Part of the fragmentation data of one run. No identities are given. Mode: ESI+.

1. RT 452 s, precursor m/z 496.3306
#M/Z;relative abundance
89.0592;5
133.0839;3
282.2936;3
373.2023;4
373.7077;2
411.3590;3
485.8309;2
485.8984;3
493.8314;3
496.3298;100

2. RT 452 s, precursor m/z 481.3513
#M/Z;relative abundance
141.0980;6
158.9626;8
208.0009;5
231.0792;5
283.2746;5
289.1366;6
306.9772;7
367.2459;5
421.2269;5
481.3525;100

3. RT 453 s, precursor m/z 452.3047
#M/Z;relative abundance
80.0575;6
81.0692;4
89.0586;4
120.0873;4
146.0980;7
232.1270;5
298.1303;5
395.2444;5
435.3228;6
452.3021;100

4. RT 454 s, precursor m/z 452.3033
#M/Z;relative abundance
145.1060;12
146.0947;8
149.1323;9
168.0098;9
177.1163;8
194.1436;11
204.1843;11
226.2830;8
271.1465;8
452.3059;100

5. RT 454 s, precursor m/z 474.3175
#M/Z;relative abundance
95.0863;3
97.0994;3
177.1111;3
178.1151;4
218.1453;3
322.2493;3
340.2072;3
429.2353;3
462.2360;3
474.3179;100

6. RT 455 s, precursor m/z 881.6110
#M/Z;relative abundance
135.1250;2
365.1603;2
576.4517;2
585.2900;2
626.8178;3
764.4000;3
842.6555;2
844.4097;2
863.3423;2
881.6188;100

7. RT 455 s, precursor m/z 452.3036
#M/Z;relative abundance
107.0904;6
131.0880;8
238.9827;11
351.2810;6
385.3141;8
412.1300;7
413.1936;6
435.3286;7
449.2914;6
452.3006;100

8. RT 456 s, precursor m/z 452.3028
#M/Z;relative abundance
89.0593;9
177.1128;19
183.0287;8
260.9511;7
275.2748;10
310.9920;7
335.1729;11
341.3023;11
437.2063;7
452.3016;100

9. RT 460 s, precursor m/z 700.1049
#M/Z;relative abundance
131.0727;12
133.0885;14
177.1185;12
258.2347;12
309.8639;14
385.2200;12
419.9427;17
639.5209;12
696.7946;12
700.1041;100

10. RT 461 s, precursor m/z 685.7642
#M/Z;relative abundance
83.0911;20
89.0620;30
117.0882;17
133.0901;24
281.7355;17
299.1849;16
661.4133;16
683.5057;17
683.7783;19
685.7591;100

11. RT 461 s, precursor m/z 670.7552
#M/Z;relative abundance
89.0587;18
164.1093;9
166.0921;10
177.1122;11
232.1286;11
359.0486;10
622.0430;11
668.3443;11
669.1201;12
670.7578;100

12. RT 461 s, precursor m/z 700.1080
#M/Z;relative abundance
85.0985;10
141.1679;12
223.1582;8
354.7714;9
561.8741;9
616.5479;11
626.2122;11
644.0164;14
683.4507;10
700.1098;100

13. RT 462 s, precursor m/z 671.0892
#M/Z;relative abundance
85.1032;7
127.1498;5
167.0705;6
177.1119;12
358.2799;5
585.6351;5
663.4277;6
667.4545;5
669.4315;10
671.0852;100

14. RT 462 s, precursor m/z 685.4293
#M/Z;relative abundance
89.0593;26
133.0847;11
141.0940;11
144.0770;12
151.0741;12
164.0966;10
301.8546;12
579.6732;11
670.7570;17
685.4348;100

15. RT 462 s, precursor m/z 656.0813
#M/Z;relative abundance
99.1166;8
117.0923;8
127.1506;8
133.0838;13
250.1338;9
305.1451;7
639.5004;10
653.4971;11
654.4311;14
656.0787;100

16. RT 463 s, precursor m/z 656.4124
#M/Z;relative abundance
111.1186;5
133.0833;5
177.1102;9
251.8135;5
258.1427;4
380.7920;5
639.5235;7
654.4211;7
654.7992;4
656.4093;100

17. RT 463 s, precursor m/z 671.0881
#M/Z;relative abundance
89.0590;11
133.0952;6
160.9746;6
166.0898;10
295.1111;5
469.3588;6
617.4511;6
656.0733;11
669.4573;6
671.0894;100

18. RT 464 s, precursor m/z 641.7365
#M/Z;relative abundance
89.0588;6
133.0853;9
155.1805;3
177.1117;4
469.3418;3
596.8436;3
627.0659;5
639.4073;4
639.7510;5
641.7366;100

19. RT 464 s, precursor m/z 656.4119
#M/Z;relative abundance
89.0610;11
177.1125;12
188.1227;7
210.1090;7
345.1974;9
539.2937;9
612.1725;7
641.7533;7
654.4315;9
656.4117;100

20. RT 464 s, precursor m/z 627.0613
#M/Z;relative abundance
89.0593;4
235.7926;6
311.0152;4
314.2449;7
612.4102;7
622.0181;4
623.0365;10
624.0343;31
625.4023;12
627.0618;100

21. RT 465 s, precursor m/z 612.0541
#M/Z;relative abundance
89.0610;4
133.0848;5
166.0893;7
199.0936;3
199.1227;4
280.1562;3
358.7740;3
421.2352;4
610.3931;3
612.0504;100

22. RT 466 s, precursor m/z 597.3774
#M/Z;relative abundance
133.0905;2
188.1011;4
189.1160;2
232.1301;5
243.1487;3
309.1882;2
361.9244;2
595.4789;2
595.7237;3
597.3764;100

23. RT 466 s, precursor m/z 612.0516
#M/Z;relative abundance
133.0853;6
177.1135;3
276.1557;4
319.8883;3
335.2325;3
358.2697;4
379.2696;4
597.3825;4
610.4467;4
612.0527;100

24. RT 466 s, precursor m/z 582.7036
#M/Z;relative abundance
133.0878;9
166.0884;6
188.1041;8
240.1250;5
298.1728;5
478.9918;5
525.2820;5
575.7003;5
580.6884;5
582.7017;100

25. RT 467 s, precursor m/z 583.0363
#M/Z;relative abundance
89.0603;5
133.0863;4
166.0909;7
177.1166;3
199.1268;3
232.1310;3
336.2542;3
581.0438;7
581.3826;4
583.0356;100

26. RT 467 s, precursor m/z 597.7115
#M/Z;relative abundance
89.0580;7
133.0852;11
166.0860;4
177.1134;5
254.1423;3
320.2173;3
380.2790;3
533.0767;3
582.7006;4
597.7107;100

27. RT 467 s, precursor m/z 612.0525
#M/Z;relative abundance
141.1622;3
144.0784;6
166.0905;4
188.0998;5
254.1451;4
265.1443;5
371.2331;4
506.2799;3
610.3965;7
612.0495;100

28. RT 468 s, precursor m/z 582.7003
#M/Z;relative abundance
89.0607;7
133.0858;6
144.0778;4
155.1748;2
177.1150;5
232.1309;3
336.2587;3
575.3882;2
581.0447;4
582.7012;100

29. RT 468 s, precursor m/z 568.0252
#M/Z;relative abundance
89.0585;8
102.0667;4
133.0867;7
146.0941;4
188.1018;6
210.1167;7
283.1743;4
561.0321;4
566.3700;3
568.0256;100

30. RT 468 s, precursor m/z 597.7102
#M/Z;relative abundance
89.0560;4
102.0673;6
133.0855;10
144.0743;4
279.8206;3
336.2560;5
590.3800;4
595.7343;8
596.0667;4
597.7124;100

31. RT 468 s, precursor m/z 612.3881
#M/Z;relative abundance
80.0559;5
89.0582;8
133.0859;5
177.1155;6
221.1348;7
386.3708;6
604.7278;11
610.1066;6
610.7345;7
612.3861;100

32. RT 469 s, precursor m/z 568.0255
#M/Z;relative abundance
89.0602;4
133.0852;4
166.0929;3
177.1126;4
199.1248;2
210.1145;3
254.1487;2
560.6910;3
566.3698;2
568.0253;100

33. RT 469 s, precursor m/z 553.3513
#M/Z;relative abundance
89.0604;3
133.0866;6
144.0751;4
166.0945;3
177.1120;7
188.1049;5
232.1268;3
298.1638;3
550.4471;2
553.3528;100

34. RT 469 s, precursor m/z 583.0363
#M/Z;relative abundance
124.0833;6
138.1550;4
177.1120;4
276.1575;6
294.8354;4
569.3166;4
574.1533;4
581.0465;5
581.3729;5
583.0367;100

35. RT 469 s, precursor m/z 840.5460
#M/Z;relative abundance
89.0606;4
309.1911;3
568.0329;5
807.5248;4
836.5844;22
837.0304;3
837.5760;15
838.0515;8
838.5676;18
840.5427;100

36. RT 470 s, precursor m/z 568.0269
#M/Z;relative abundance
145.0995;2
177.1208;3
232.1271;6
276.1530;3
307.1723;2
334.8966;2
380.2968;2
467.3087;2
564.7675;3
568.0236;100

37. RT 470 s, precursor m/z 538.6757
#M/Z;relative abundance
89.0580;3
133.0853;6
156.1144;3
166.0884;4
175.0969;3
210.1203;3
282.2840;3
287.1520;3
438.2822;3
538.6740;100

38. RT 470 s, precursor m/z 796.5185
#M/Z;relative abundance
89.0593;3
133.0796;4
199.1219;3
786.0322;2
786.1768;2
792.5518;15
793.5548;10
794.0397;13
794.5405;7
796.5151;100

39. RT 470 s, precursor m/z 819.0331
#M/Z;relative abundance
133.0893;5
356.2968;3
502.3152;2
507.2730;2
786.0244;3
808.0623;2
816.0470;4
816.5529;11
817.0536;6
819.0282;100

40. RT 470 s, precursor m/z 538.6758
#M/Z;relative abundance
89.0590;3
107.0691;2
133.0859;3
146.0935;2
177.1119;2
188.1039;2
210.1190;3
314.2450;2
537.0197;2
538.6748;100

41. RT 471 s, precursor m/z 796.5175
#M/Z;relative abundance
89.0586;4
97.1022;2
133.0826;2
429.2516;2
764.5245;2
792.5494;16
793.5569;14
794.0380;13
794.5386;5
796.5173;100

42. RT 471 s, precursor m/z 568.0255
#M/Z;relative abundance
89.0572;3
144.0736;3
188.1063;6
233.7458;4
386.7705;3
455.2682;3
561.0410;3
565.5742;3
566.3581;4
568.0253;100

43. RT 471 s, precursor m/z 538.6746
#M/Z;relative abundance
89.0602;5
133.0865;6
146.0936;4
177.1168;4
221.1196;3
232.1409;3
254.1421;2
331.2012;3
509.8242;2
538.6761;100

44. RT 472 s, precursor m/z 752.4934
#M/Z;relative abundance
89.0576;2
133.0862;5
177.1139;3
221.1394;2
265.1655;3
748.5293;8
749.5265;9
750.0139;7
750.5122;11
752.4905;100

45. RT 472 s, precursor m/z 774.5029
#M/Z;relative abundance
89.0589;2
177.1115;2
509.3181;1
615.3944;1
742.0057;2
752.4761;2
764.5221;2
772.0219;9
772.5227;8
774.5030;100

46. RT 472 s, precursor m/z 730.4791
#M/Z;relative abundance
89.0574;5
102.0667;2
133.0842;6
177.1105;1
221.1358;3
243.1534;2
265.1731;3
727.9987;5
728.4958;3
730.4769;100

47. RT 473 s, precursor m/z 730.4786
#M/Z;relative abundance
89.0593;2
133.0867;3
177.1113;2
199.1253;2
221.1395;1
309.1887;1
341.3421;1
727.9973;8
728.5012;5
730.4763;100

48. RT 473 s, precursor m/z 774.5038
#M/Z;relative abundance
89.0589;4
117.0961;2
177.1142;2
221.1409;2
708.4700;2
708.9530;2
709.4841;2
772.0270;14
772.5284;9
774.5020;100

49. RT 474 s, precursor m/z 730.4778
#M/Z;relative abundance
89.0606;2
117.0885;1
133.0842;3
155.0993;1
177.1130;2
243.1484;1
719.9949;1
728.0035;6
728.5066;7
730.4760;100

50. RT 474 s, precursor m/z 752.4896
#M/Z;relative abundance
89.0625;1
155.0979;1
177.1159;1
210.1169;2
748.5273;8
749.5254;5
750.0154;7
750.0782;1
750.5156;5
752.4899;100

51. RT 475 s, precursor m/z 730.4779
#M/Z;relative abundance
89.0581;2
124.0789;1
133.0851;3
177.1125;3
221.1391;1
283.1858;1
719.4976;2
728.0009;7
728.5016;4
730.4781;100

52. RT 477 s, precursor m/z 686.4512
#M/Z;relative abundance
133.0846;2
155.0965;1
177.1135;3
221.1375;2
243.1490;1
675.4473;1
675.9542;2
683.9785;3
684.4714;4
686.4500;100

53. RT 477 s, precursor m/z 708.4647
#M/Z;relative abundance
89.0579;2
133.0838;2
177.1105;3
199.1251;2
697.4761;2
705.4558;2
705.4930;2
705.9838;4
706.4948;4
708.4633;100

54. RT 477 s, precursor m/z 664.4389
#M/Z;relative abundance
89.0591;2
133.0871;3
177.1114;2
221.1396;1
243.1483;2
653.4441;2
661.4655;2
661.9595;8
662.4592;5
664.4373;100

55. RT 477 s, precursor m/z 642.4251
#M/Z;relative abundance
89.0582;2
133.0870;4
177.1100;1
221.1360;1
232.1305;1
243.1533;1
341.3441;1
639.9468;3
640.4429;3
642.4237;100

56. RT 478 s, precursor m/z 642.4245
#M/Z;relative abundance
87.0448;1
89.0584;1
133.0847;2
177.1092;1
199.1241;1
221.1398;2
631.4386;1
639.9489;5
640.4494;5
642.4238;100

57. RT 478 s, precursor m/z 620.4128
#M/Z;relative abundance
245.9372;6
269.9357;6
393.9696;7
413.9761;7
455.9890;6
475.9922;5
477.9877;6
540.0074;14
558.0165;7
620.4104;100

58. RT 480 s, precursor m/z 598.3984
#M/Z;relative abundance
89.0603;3
133.0854;4
155.0992;1
177.1121;2
199.1212;1
461.2664;1
587.4053;2
595.9224;2
596.4211;4
598.3978;100

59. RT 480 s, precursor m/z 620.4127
#M/Z;relative abundance
245.9373;5
246.9202;5
331.9529;5
393.9691;5
413.9778;4
475.9924;7
477.9898;7
540.0073;15
558.0200;6
620.4118;100

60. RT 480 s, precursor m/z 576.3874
#M/Z;relative abundance
87.0451;2
89.0588;4
124.0820;2
133.0851;5
177.1126;8
199.1272;4
221.1364;3
573.4205;2
574.4045;2
576.3851;100

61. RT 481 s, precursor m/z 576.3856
#M/Z;relative abundance
89.0585;4
99.1177;1
133.0836;4
177.1136;3
199.1241;1
221.1446;1
276.1481;1
565.3893;1
574.4147;3
576.3855;100

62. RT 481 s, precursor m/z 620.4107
#M/Z;relative abundance
269.9368;6
287.9474;7
289.9436;7
331.9527;8
393.9695;10
475.9929;7
477.9883;10
540.0063;16
558.0184;9
620.4107;100

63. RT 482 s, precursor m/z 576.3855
#M/Z;relative abundance
89.0605;2
133.0832;2
155.1020;1
177.1139;2
283.1732;1
565.3905;1
565.8943;1
573.9055;2
574.4124;2
576.3850;100

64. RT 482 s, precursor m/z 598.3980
#M/Z;relative abundance
89.0594;1
177.1100;1
199.1249;1
221.1367;1
341.3417;1
345.2016;1
587.3976;1
595.9204;3
596.4116;2
598.3986;100

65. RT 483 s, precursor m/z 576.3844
#M/Z;relative abundance
89.0596;2
133.0851;1
177.1148;3
199.1266;2
254.1385;1
439.2484;1
565.3915;1
573.9065;2
574.4039;1
576.3851;100

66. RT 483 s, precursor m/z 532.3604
#M/Z;relative abundance
89.0606;4
133.0859;5
135.1204;1
155.0985;2
166.0936;2
177.1140;6
406.2476;2
529.3990;2
530.3666;2
532.3585;100

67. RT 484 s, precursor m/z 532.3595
#M/Z;relative abundance
89.0565;1
133.0850;3
155.0999;1
177.1135;2
199.1275;2
395.2299;1
521.8651;1
529.8753;2
530.3979;1
532.3592;100

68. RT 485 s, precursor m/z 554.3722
#M/Z;relative abundance
89.0619;2
133.0834;1
167.0446;1
177.1101;1
210.1105;1
243.1561;1
298.1679;2
525.3046;1
543.8858;2
554.3732;100

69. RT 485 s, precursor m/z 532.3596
#M/Z;relative abundance
85.0996;1
119.0575;1
133.0870;4
144.0744;2
177.1116;1
221.1385;3
321.2462;1
395.2339;1
521.8743;1
532.3578;100

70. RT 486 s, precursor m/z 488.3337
#M/Z;relative abundance
89.0588;4
133.0848;4
155.0978;3
164.1050;2
177.1126;5
221.1286;2
254.1416;2
351.1967;1
362.2217;2
488.3317;100

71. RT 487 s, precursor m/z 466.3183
#M/Z;relative abundance
80.0543;5
89.0603;10
90.0599;5
102.0691;6
188.0803;5
211.2409;5
221.1357;5
405.1917;7
415.2428;6
466.3195;100

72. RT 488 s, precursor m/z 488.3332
#M/Z;relative abundance
89.0592;3
124.0808;2
133.0826;2
177.1132;4
221.1326;2
223.1524;2
298.6747;2
351.7015;2
477.8434;2
488.3326;100

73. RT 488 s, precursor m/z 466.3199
#M/Z;relative abundance
89.0599;8
102.0665;4
124.0825;11
133.0856;6
177.1087;6
210.1192;4
212.1318;5
221.1379;5
340.7086;5
466.3192;100

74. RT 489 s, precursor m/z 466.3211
#M/Z;relative abundance
89.0588;19
97.1016;5
133.0645;6
133.0816;7
177.1024;10
186.1125;5
199.1298;9
458.2484;4
464.4208;7
466.3219;100

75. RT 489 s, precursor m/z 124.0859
#M/Z;relative abundance
107.0584;4
124.0852;100

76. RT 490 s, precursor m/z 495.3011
#M/Z;relative abundance
116.0744;5
167.0268;4
200.8643;5
248.1811;4
310.3212;4
399.3451;4
472.3699;5
493.3288;4
493.3921;6
495.3023;100

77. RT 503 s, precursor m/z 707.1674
#M/Z;relative abundance
167.0588;5
194.1131;5
226.0470;5
228.1320;5
259.0583;5
265.0154;5
287.0215;6
371.0979;5
703.4839;5
707.1656;100

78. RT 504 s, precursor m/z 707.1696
#M/Z;relative abundance
224.0669;3
225.0648;4
299.0660;4
300.0673;4
371.0965;5
374.1038;6
445.1163;4
562.3914;3
698.1613;4
707.1688;100

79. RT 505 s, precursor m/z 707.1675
#M/Z;relative abundance
115.0827;5
223.0608;9
282.2788;4
288.2322;5
425.1024;4
453.0130;4
539.8710;4
631.6579;4
693.4531;4
707.1685;100

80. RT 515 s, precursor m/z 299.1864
#M/Z;relative abundance
95.0853;100
133.0782;77
154.0839;63
184.8781;60
185.8911;63
257.1201;70
283.1733;100

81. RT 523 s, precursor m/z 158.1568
#M/Z;relative abundance
90.9630;5
90.9794;9
98.0941;9
102.0933;7
114.0537;7
158.1547;100

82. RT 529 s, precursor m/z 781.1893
#M/Z;relative abundance
217.1118;8
225.0474;17
287.0098;10
301.0564;13
357.0645;10
372.0988;14
373.0981;13
503.1141;9
546.6229;11
781.1861;100

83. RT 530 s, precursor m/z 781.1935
#M/Z;relative abundance
218.1055;4
225.0341;4
226.0376;4
282.8167;4
345.9933;4
356.0714;5
359.0165;6
445.1211;4
548.6287;5
781.1895;100

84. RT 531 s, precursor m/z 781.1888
#M/Z;relative abundance
93.0713;6
212.0974;7
299.0660;12
355.0688;6
361.0188;6
402.7299;8
485.3199;6
610.8359;7
663.5555;6
781.1873;100

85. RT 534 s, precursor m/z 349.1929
#M/Z;relative abundance
123.1187;39
139.1511;63
177.9541;56
181.0874;100
199.1602;56

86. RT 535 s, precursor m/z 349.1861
#M/Z;relative abundance
244.1280;5
292.3170;5
303.8404;6
347.1601;11
347.1906;4
347.3159;5
349.1829;100

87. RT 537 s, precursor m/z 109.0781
#M/Z;relative abundance
82.0624;12
92.0500;7
98.0049;7
109.0753;100

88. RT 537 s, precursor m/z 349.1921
#M/Z;relative abundance
173.1338;4
207.0695;4
321.0009;10
333.1538;5
346.9840;4
347.1667;7
349.1884;100

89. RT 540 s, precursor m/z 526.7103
#M/Z;relative abundance
167.0180;9
188.9021;8
190.9023;100
191.9028;23
192.8982;8
208.9144;36
209.9156;8
213.1116;8
523.5974;8
524.0847;9

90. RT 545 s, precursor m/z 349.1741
#M/Z;relative abundance
181.9438;27
305.2838;27
331.1127;36
337.2662;43
347.1351;100

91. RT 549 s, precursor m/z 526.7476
#M/Z;relative abundance
184.8871;9
188.9084;21
189.1037;7
190.9017;100
190.9718;7
191.9039;27
208.9108;27
209.0952;7
362.9932;8
525.2111;8

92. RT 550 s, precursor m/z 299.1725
#M/Z;relative abundance
85.9985;66
138.9034;78
158.9646;100
239.1999;72
253.1791;75
258.8800;66
282.2821;53
283.1747;59
286.0079;72
297.2053;63

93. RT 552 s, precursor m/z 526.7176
#M/Z;relative abundance
188.9068;9
190.9019;100
192.0780;11
206.9165;9
208.9124;13
307.1285;8
339.1408;8
358.8123;8
389.3297;8
524.3997;12

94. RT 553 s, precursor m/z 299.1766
#M/Z;relative abundance
79.0521;94
89.0578;74
131.0597;90
139.0718;65
141.0479;100
153.1275;77
251.1953;87
258.1510;68
262.1893;87
281.1453;84

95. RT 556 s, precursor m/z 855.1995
#M/Z;relative abundance
173.0862;12
208.9228;10
355.0703;31
372.1041;13
373.1092;18
446.1197;15
519.7036;17
741.1711;16
852.2522;21
855.2006;100

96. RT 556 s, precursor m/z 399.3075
#M/Z;relative abundance
90.9747;6
121.9617;8
133.9724;6
149.0807;7
149.9845;9
186.2246;10
190.9133;8
215.9922;7
333.0281;8
399.3061;100

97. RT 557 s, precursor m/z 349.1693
#M/Z;relative abundance
126.1211;56
179.0686;100
181.9539;69
182.9869;67
210.1182;59
301.2299;49
334.2122;54
347.1783;97

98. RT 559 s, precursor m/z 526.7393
#M/Z;relative abundance
138.0564;8
188.9045;15
189.0475;8
190.9034;100
191.8956;17
208.9114;16
209.9137;8
244.8481;8
366.3198;8
426.9206;7

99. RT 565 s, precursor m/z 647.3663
#M/Z;relative abundance
188.9136;11
190.9047;12
241.1364;9
309.0884;11
310.8195;9
365.2272;9
474.1833;9
644.0393;11
645.2274;9
647.3592;100

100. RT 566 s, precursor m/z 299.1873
#M/Z;relative abundance
171.0904;71
183.1452;100
218.0948;71
252.8782;97
255.1372;94
258.1374;58
265.0778;61
284.0705;55
284.1842;84
